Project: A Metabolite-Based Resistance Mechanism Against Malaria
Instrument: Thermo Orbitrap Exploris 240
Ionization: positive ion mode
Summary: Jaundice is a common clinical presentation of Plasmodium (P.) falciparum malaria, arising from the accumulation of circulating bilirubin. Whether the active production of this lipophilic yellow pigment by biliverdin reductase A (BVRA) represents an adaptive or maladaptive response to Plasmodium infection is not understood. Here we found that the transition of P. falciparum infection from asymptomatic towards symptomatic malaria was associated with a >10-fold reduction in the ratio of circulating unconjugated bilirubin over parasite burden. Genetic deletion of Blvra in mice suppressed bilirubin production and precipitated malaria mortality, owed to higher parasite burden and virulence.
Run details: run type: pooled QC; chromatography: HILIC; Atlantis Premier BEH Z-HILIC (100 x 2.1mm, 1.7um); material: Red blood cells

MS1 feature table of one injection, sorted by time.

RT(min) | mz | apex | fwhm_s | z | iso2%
15.10 | 885.852 | 8.5e4 | 10 | - | -
15.10 | 755.700 | 8.1e4 | 10 | - | -
15.11 | 800.208 | 2.2e5 | 15 | - | -
15.11 | 794.102 | 1.9e5 | 20 | - | -
15.11 | 793.997 | 1.7e5 | 13 | 1 | 90
15.11 | 885.742 | 1.5e5 | 17 | - | -
15.11 | 839.164 | 1.5e5 | 10 | 3 | -
15.11 | 848.050 | 1.4e5 | 14 | - | -
15.11 | 839.610 | 1.3e5 | 36 | - | -
15.11 | 892.527 | 1.1e5 | 6 | - | -
15.11 | 899.055 | 9.3e4 | 9 | - | -
15.13 | 756.449 | 1.4e5 | 12 | - | -
15.13 | 885.577 | 1.3e5 | 6 | - | -
15.13 | 886.585 | 1.2e5 | 8 | - | -
15.15 | 857.669 | 2.8e5 | 6 | - | -
15.15 | 756.399 | 1.9e5 | 11 | - | -
15.15 | 805.740 | 1.8e5 | 14 | - | -
15.15 | 838.330 | 1.8e5 | 22 | - | -
15.15 | 837.051 | 1.8e5 | 15 | - | -
15.15 | 795.526 | 1.7e5 | 11 | - | -
15.15 | 759.850 | 1.1e5 | 6 | - | -
15.15 | 347.228 | 8.1e4 | 8 | - | -
15.15 | 61.039 | 7.9e4 | 141 | - | -
15.16 | 800.366 | 1.8e5 | 8 | - | -
15.16 | 888.349 | 1.5e5 | 26 | - | -
15.16 | 847.109 | 1.4e5 | 9 | - | -
15.16 | 843.165 | 1.2e5 | 31 | - | -
15.16 | 837.885 | 1.2e5 | 14 | - | -
15.16 | 849.936 | 8.4e4 | 6 | - | -
15.16 | 613.158 | 7.9e4 | 139 | - | -
15.18 | 846.718 | 3.5e5 | 7 | - | -
15.18 | 846.830 | 2.1e5 | 6 | - | -
15.18 | 893.760 | 1.3e5 | 38 | - | -
15.18 | 688.638 | 1.2e5 | 8 | - | -
15.18 | 756.349 | 1.1e5 | 22 | - | -
15.18 | 793.156 | 1.1e5 | 6 | - | -
15.19 | 840.943 | 4.3e5 | 6 | - | -
15.19 | 838.775 | 3.2e5 | 10 | - | -
15.19 | 842.999 | 1.8e5 | 24 | - | -
15.19 | 798.946 | 1.7e5 | 18 | - | -
15.19 | 887.171 | 1.6e5 | 26 | - | -
15.19 | 688.501 | 1.4e5 | 10 | - | -
15.19 | 758.551 | 1.1e5 | 12 | - | -
15.19 | 848.663 | 1.0e5 | 5 | - | -
15.19 | 887.816 | 9.9e4 | 6 | - | -
15.19 | 714.642 | 9.7e4 | 7 | - | -
15.21 | 893.470 | 2.2e5 | 19 | - | -
15.21 | 805.793 | 2.0e5 | 7 | - | -
15.21 | 885.523 | 1.9e5 | 6 | - | -
15.21 | 796.578 | 1.9e5 | 23 | - | -
15.21 | 799.839 | 1.5e5 | 5 | - | -
15.21 | 796.526 | 1.5e5 | 12 | - | -
15.21 | 889.056 | 1.4e5 | 9 | - | -
15.21 | 755.299 | 1.3e5 | 14 | - | -
15.21 | 758.151 | 1.3e5 | 6 | - | -
15.21 | 896.939 | 1.2e5 | 10 | - | -
15.22 | 759.502 | 4.4e5 | 7 | - | -
15.22 | 896.702 | 1.9e5 | 15 | - | -
15.22 | 838.553 | 1.8e5 | 12 | - | -
15.22 | 894.525 | 1.5e5 | 8 | - | -
15.22 | 800.420 | 1.3e5 | 12 | - | -
15.22 | 838.441 | 1.3e5 | 19 | - | -
15.22 | 839.886 | 1.3e5 | 12 | - | -
15.22 | 892.762 | 1.2e5 | 13 | - | -
15.22 | 845.774 | 9.9e4 | 6 | - | -
15.24 | 800.260 | 2.5e5 | 14 | - | -
15.24 | 688.593 | 2.4e5 | 9 | - | -
15.24 | 800.313 | 2.2e5 | 14 | 1 | -
15.24 | 756.550 | 1.8e5 | 12 | - | -
15.24 | 839.721 | 1.5e5 | 11 | - | -
15.24 | 858.282 | 1.5e5 | 15 | - | -
15.24 | 795.524 | 1.3e5 | 7 | - | -
15.24 | 760.047 | 1.0e5 | 9 | - | -
15.25 | 794.525 | 1.4e5 | 6 | - | -
15.25 | 847.219 | 1.1e5 | 6 | - | -
15.25 | 886.407 | 8.7e4 | 6 | - | -
15.25 | 849.217 | 8.3e4 | 7 | - | -
15.27 | 721.096 | 3.0e5 | 7 | - | -
15.27 | 844.717 | 2.5e5 | 22 | 1 | -
15.27 | 800.049 | 2.3e5 | 15 | - | -
15.27 | 850.113 | 2.2e5 | 10 | - | -
15.27 | 759.701 | 2.2e5 | 10 | - | -
15.27 | 802.419 | 2.1e5 | 17 | - | -
15.27 | 794.840 | 2.1e5 | 16 | - | -
15.27 | 797.842 | 1.8e5 | 41 | - | -
15.27 | 799.891 | 1.8e5 | 15 | - | -
15.27 | 799.736 | 1.6e5 | 30 | - | -
15.27 | 837.333 | 1.5e5 | 17 | - | -
15.27 | 890.234 | 1.5e5 | 24 | - | -
15.27 | 794.316 | 1.4e5 | 6 | - | -
15.27 | 887.114 | 1.2e5 | 13 | - | -
15.27 | 894.466 | 1.0e5 | 6 | - | -
15.27 | 896.642 | 8.2e4 | 9 | - | -
15.28 | 887.408 | 2.0e5 | 7 | - | -
15.28 | 890.293 | 1.9e5 | 15 | - | -
15.28 | 802.207 | 1.2e5 | 8 | - | -
15.30 | 721.192 | 5.1e5 | 5 | - | -
15.30 | 846.774 | 2.8e5 | 15 | - | -
15.30 | 839.222 | 2.8e5 | 6 | - | -
15.30 | 850.503 | 2.4e5 | 17 | - | -
